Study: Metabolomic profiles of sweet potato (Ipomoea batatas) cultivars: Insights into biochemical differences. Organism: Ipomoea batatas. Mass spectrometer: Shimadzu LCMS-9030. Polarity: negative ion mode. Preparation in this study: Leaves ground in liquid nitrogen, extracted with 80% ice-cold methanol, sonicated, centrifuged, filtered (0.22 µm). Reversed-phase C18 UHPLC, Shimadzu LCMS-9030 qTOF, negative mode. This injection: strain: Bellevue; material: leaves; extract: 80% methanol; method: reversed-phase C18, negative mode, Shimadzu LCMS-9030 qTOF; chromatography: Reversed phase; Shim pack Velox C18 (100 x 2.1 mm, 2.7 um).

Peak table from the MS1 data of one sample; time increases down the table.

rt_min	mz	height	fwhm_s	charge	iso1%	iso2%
6.76	576.8545	1.1e3	2	-	-	-
6.76	576.5964	1.0e3	1	-	-	-
6.76	575.3815	9.6e2	2	-	-	-
6.76	579.4426	3.8e3	13	-	-	-
6.76	578.7018	3.5e3	16	-	-	-
6.76	594.4071	2.3e3	1	-	-	-
6.76	593.3922	1.5e3	12	-	-	-
6.76	576.8882	1.0e3	2	-	-	-
6.77	577.6266	3.7e3	13	-	-	-
6.77	579.8372	2.8e3	1	3	52	-
6.77	574.4933	1.4e3	2	-	-	-
6.77	581.5124	1.0e3	15	-	-	-
6.77	580.4338	2.4e3	14	-	-	-
6.77	680.1987	1.3e3	10	-	-	-
6.77	574.6276	1.1e3	3	-	-	-
6.78	579.0210	3.8e3	14	3	60	-
6.78	578.5638	3.6e3	13	3	121	-
6.78	579.9727	2.9e3	14	-	-	-
6.78	580.9742	1.9e3	5	-	-	-
6.78	574.7857	1.5e3	1	-	-	-
6.78	581.5527	1.1e3	8	-	-	-
6.78	581.0614	1.1e3	13	-	-	-
6.78	576.7921	1.4e3	2	-	-	-
6.78	579.7397	1.3e3	7	-	-	-
6.78	200.8587	9.5e2	18	-	-	-
6.78	579.0546	4.0e3	14	-	-	-
6.78	579.9417	2.5e3	12	-	-	-
6.78	579.5431	2.3e3	14	-	-	-
6.78	574.9569	1.7e3	3	-	-	-
6.78	580.5119	1.6e3	14	-	-	-
6.78	575.1045	1.3e3	1	-	-	-
6.79	579.1575	4.0e3	13	-	-	-
6.79	578.4773	4.0e3	7	1	60	46
6.79	578.6201	3.7e3	13	3	119	-
6.79	579.6216	1.3e3	7	-	-	-
6.79	581.0933	1.0e3	10	-	-	-
6.79	580.9513	2.0e3	3	-	-	-
6.79	580.1347	1.6e3	4	3	113	-
6.79	579.7720	1.5e3	7	1	51	-
6.79	580.0039	2.1e3	8	-	-	-
6.79	594.3883	1.2e3	1	-	-	-
6.79	580.2005	1.1e3	6	-	-	-
6.80	580.5482	1.6e3	15	-	-	-
6.80	576.8780	1.4e3	2	-	-	-
6.80	580.5840	1.4e3	5	-	-	-
6.80	575.4543	9.8e2	2	-	-	-
6.80	578.6725	2.5e3	9	-	-	-
6.80	579.2130	2.2e3	7	-	-	-
6.80	576.4547	9.6e2	1	-	-	-
6.80	574.7169	9.4e2	2	-	-	-
6.81	580.3651	1.6e3	13	-	-	-
6.81	594.8506	9.8e2	2	-	-	-
6.81	580.8944	1.5e3	8	2	70	-
6.81	574.9644	1.3e3	1	-	-	-
6.81	718.1937	1.2e3	17	-	-	-
6.81	697.2292	1.1e3	21	-	-	-
6.81	645.3885	1.0e3	2	-	-	-
6.81	578.7619	3.2e3	13	-	-	-
6.81	578.8525	3.2e3	7	-	-	-
6.81	593.8206	1.3e3	1	-	-	-
6.81	581.0035	1.3e3	14	-	-	-
6.81	593.5396	1.1e3	3	-	-	-
6.82	594.3931	1.7e3	3	-	-	-
6.82	579.9127	2.6e3	8	-	-	-
6.82	615.2482	1.3e3	5	1	47	-
6.82	561.4633	2.1e3	2	-	-	-
6.82	565.2702	1.2e3	9	-	-	-
6.82	593.9209	9.6e2	1	-	-	-
6.83	661.2620	2.8e3	12	-	-	-
6.83	580.0626	2.2e3	14	-	-	-
6.83	594.4250	1.8e3	4	-	-	-
6.83	593.4423	1.7e3	4	-	-	-
6.83	581.0297	1.5e3	7	-	-	-
6.83	134.8944	2.3e3	20	-	-	-
6.83	717.1887	1.8e3	15	-	-	-
6.83	580.9274	1.6e3	12	-	-	-
6.83	576.9834	1.0e3	2	-	-	-
6.84	713.2451	2.6e3	20	-	-	-
6.84	561.4792	1.6e3	4	1	45	-
6.84	593.1524	1.3e3	2	-	-	-
6.84	553.2983	3.3e3	4	-	-	-
6.84	731.2047	1.9e3	18	-	-	-
6.84	348.2552	1.2e3	5	-	-	-
6.84	576.9526	1.1e3	5	-	-	-
6.84	613.3014	1.0e3	6	-	-	-
6.84	562.4652	9.8e2	2	-	-	-
6.84	662.2639	1.3e3	10	-	-	-
6.84	562.4451	1.1e3	2	-	-	-
6.84	749.3963	1.0e3	5	-	-	-
6.85	647.2624	3.1e3	21	-	-	-
6.85	594.4560	1.0e3	1	-	-	-
6.85	579.8499	2.0e3	2	-	-	-
6.85	408.2763	1.3e3	6	-	-	-
6.85	594.4016	1.1e3	3	-	-	-
6.85	681.1937	1.0e3	19	-	-	-
6.86	578.8519	2.9e3	9	-	-	-
6.86	689.3539	2.3e3	6	-	-	-
6.86	771.3132	1.6e3	5	1	62	-
6.86	714.2484	9.8e2	20	-	-	-
6.86	562.4567	9.5e2	1	-	-	-
